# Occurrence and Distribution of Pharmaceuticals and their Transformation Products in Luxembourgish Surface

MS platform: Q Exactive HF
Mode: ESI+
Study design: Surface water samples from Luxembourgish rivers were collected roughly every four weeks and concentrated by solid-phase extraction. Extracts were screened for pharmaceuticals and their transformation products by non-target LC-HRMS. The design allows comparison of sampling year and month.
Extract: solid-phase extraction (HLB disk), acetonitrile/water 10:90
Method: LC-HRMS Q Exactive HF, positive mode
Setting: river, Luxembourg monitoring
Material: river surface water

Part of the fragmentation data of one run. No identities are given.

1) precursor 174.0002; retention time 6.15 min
116.9664 16
117.9663 7
130.9821 10
131.9534 8
131.9817 8
132.0810 8
144.9977 4
145.9971 10
157.9970 5
159.0134 16
159.9850 13
160.0136 100

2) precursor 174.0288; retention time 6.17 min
116.9664 17
117.9662 6
130.9821 12
131.9535 10
131.9817 9
132.0809 6
144.9977 3
145.9971 8
157.9969 5
159.0134 15
159.9849 15
160.0136 100

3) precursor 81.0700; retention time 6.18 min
63.0066 36
64.0145 8
64.9859 4
65.9937 100
79.0543 4
81.0698 6

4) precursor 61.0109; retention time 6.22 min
61.0109 100
61.0399 52
61.0650 10
61.0844 8

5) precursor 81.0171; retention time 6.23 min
63.0066 21
64.0145 5
64.9859 2
65.9937 59
79.0543 2
81.0172 100

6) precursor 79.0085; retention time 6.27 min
61.0109 34
62.0187 8
62.9901 4
63.9979 100

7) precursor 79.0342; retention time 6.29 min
61.0109 34
62.0187 9
62.9901 3
63.9979 100

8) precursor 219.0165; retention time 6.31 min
95.0493 13
105.0449 4
130.9821 8
141.0007 22
144.9977 27
159.0134 100
205.0009 5
219.0169 12

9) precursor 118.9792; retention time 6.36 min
56.9425 5
72.9373 6
90.9479 8
91.0545 100
102.9479 4
104.9636 13
117.0701 5

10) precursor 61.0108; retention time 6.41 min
61.0109 100
61.0287 13
61.0399 56
61.0651 11
61.0844 8

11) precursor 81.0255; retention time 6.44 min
63.0067 36
64.0145 9
64.9859 4
65.9937 100
79.0543 4

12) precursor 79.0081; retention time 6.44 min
61.0109 34
62.0187 8
62.9901 4
63.9979 100

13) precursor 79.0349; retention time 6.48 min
61.0109 34
62.0187 8
62.9901 4
63.9979 100

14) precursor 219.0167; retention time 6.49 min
95.0493 11
95.0607 5
105.0449 4
130.9820 8
141.0007 18
144.9977 26
159.0134 100
219.0170 12

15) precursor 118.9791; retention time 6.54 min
56.9426 5
72.9372 6
90.9479 9
91.0545 100
104.9636 13
117.0701 4

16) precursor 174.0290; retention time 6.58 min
116.9664 18
117.9663 6
130.9820 10
131.9535 8
131.9818 8
132.0810 8
144.9977 4
145.9971 8
157.9970 5
159.0135 16
159.9850 15
160.0135 100

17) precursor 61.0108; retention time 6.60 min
61.0109 100
61.0287 14
61.0399 67
61.0650 12
61.0844 7

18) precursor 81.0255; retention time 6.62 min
63.0066 35
64.0145 9
64.9859 4
65.9937 100
79.0543 4

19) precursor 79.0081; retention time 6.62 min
61.0109 34
62.0187 8
62.9901 3
63.9979 100

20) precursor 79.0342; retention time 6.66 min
61.0108 34
62.0187 8
62.9901 3
63.9979 100

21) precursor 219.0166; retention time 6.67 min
95.0493 8
105.0449 3
116.9664 3
130.9821 7
141.0007 16
144.9977 28
159.0134 100
205.0011 3
219.0170 13

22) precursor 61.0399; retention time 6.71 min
61.0109 100
61.0287 16
61.0399 74
61.0650 12
61.0843 6

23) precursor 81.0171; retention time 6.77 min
63.0066 21
64.0145 5
64.9859 2
65.9937 59
79.0543 3
81.0172 100

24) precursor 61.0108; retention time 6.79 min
61.0109 100
61.0286 13
61.0399 66
61.0650 14
61.0844 8

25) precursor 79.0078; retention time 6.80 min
61.0108 34
62.0187 8
62.9901 4
63.9979 100

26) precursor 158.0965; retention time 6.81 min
95.0367 19
96.0445 100
115.9702 4
129.9858 9
140.1436 3
144.0014 11
156.0014 3
158.0965 57

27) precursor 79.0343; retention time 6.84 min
61.0108 35
62.0187 8
62.9901 3
63.9979 100

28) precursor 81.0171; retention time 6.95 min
63.0066 21
64.0145 5
64.9859 2
65.9937 59
79.0543 3
81.0172 100

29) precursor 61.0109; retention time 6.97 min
61.0109 100
61.0286 14
61.0399 53
61.0650 11
61.0844 8

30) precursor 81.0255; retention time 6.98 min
63.0066 36
64.0145 9
64.9859 4
65.9937 100
79.0543 5

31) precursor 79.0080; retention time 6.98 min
61.0109 34
62.0187 8
62.9901 4
63.9979 100

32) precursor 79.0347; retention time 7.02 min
61.0108 34
62.0186 8
62.9901 4
63.9979 100

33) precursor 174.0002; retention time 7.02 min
116.9663 20
117.9662 6
130.9820 9
131.9534 9
131.9816 10
132.0810 7
144.9977 3
145.9970 8
157.9969 5
159.0134 16
159.9849 16
160.0135 100

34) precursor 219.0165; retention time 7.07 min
95.0493 12
105.0450 4
130.9820 8
141.0007 20
144.9977 28
159.0134 100
173.0294 4
205.0013 4
219.0168 11

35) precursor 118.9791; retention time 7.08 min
56.9425 4
72.9371 4
90.9479 8
91.0544 100
104.9636 12
117.0700 5

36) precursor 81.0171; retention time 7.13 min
63.0067 22
64.0145 5
64.9859 2
65.9937 60
79.0543 3
81.0172 100

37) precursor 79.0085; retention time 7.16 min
61.0108 35
62.0187 8
62.9901 4
63.9979 100

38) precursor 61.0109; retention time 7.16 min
59.9668 1
61.0109 100
61.0287 14
61.0399 58
61.0650 11
61.0844 9

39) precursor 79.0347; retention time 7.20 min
61.0108 35
62.0187 8
62.9901 4
63.9979 100

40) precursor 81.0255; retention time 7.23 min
63.0067 36
64.0145 8
64.9859 4
65.9937 100
79.0543 4

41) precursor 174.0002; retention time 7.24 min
116.9664 16
117.9663 6
130.9821 9
131.9536 8
131.9818 9
132.0810 6
144.9977 4
145.9970 8
157.9982 5
159.0135 16
159.9849 13
160.0137 100

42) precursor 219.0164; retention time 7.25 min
95.0493 10
105.0449 4
116.9664 3
130.9821 8
141.0007 18
144.9978 28
159.0135 100
205.0006 4
219.0168 12

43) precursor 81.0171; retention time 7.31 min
63.0067 22
64.0145 5
64.9859 2
65.9937 60
79.0543 3
81.0172 100

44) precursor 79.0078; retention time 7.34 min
61.0109 34
62.0187 9
62.9902 3
63.9979 100

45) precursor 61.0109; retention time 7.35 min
61.0109 100
61.0287 14
61.0399 61
61.0651 15
61.0844 9

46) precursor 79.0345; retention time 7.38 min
61.0109 34
62.0187 8
62.9901 4
63.9979 100

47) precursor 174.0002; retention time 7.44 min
116.9663 17
117.9662 6
130.9820 10
131.9535 9
131.9817 8
132.0809 5
144.9976 3
145.9971 9
157.9970 5
159.0134 16
159.9849 15
160.0136 100

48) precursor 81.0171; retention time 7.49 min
63.0066 22
64.0145 5
64.9859 2
65.9937 60
79.0543 3
81.0172 100

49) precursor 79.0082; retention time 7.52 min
61.0109 35
62.0187 8
62.9901 4
63.9979 100

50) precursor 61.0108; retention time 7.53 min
61.0109 100
61.0287 14
61.0399 57
61.0651 11
61.0844 10

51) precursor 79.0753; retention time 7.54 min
61.0109 34
62.0187 8
62.9901 4
63.9979 100
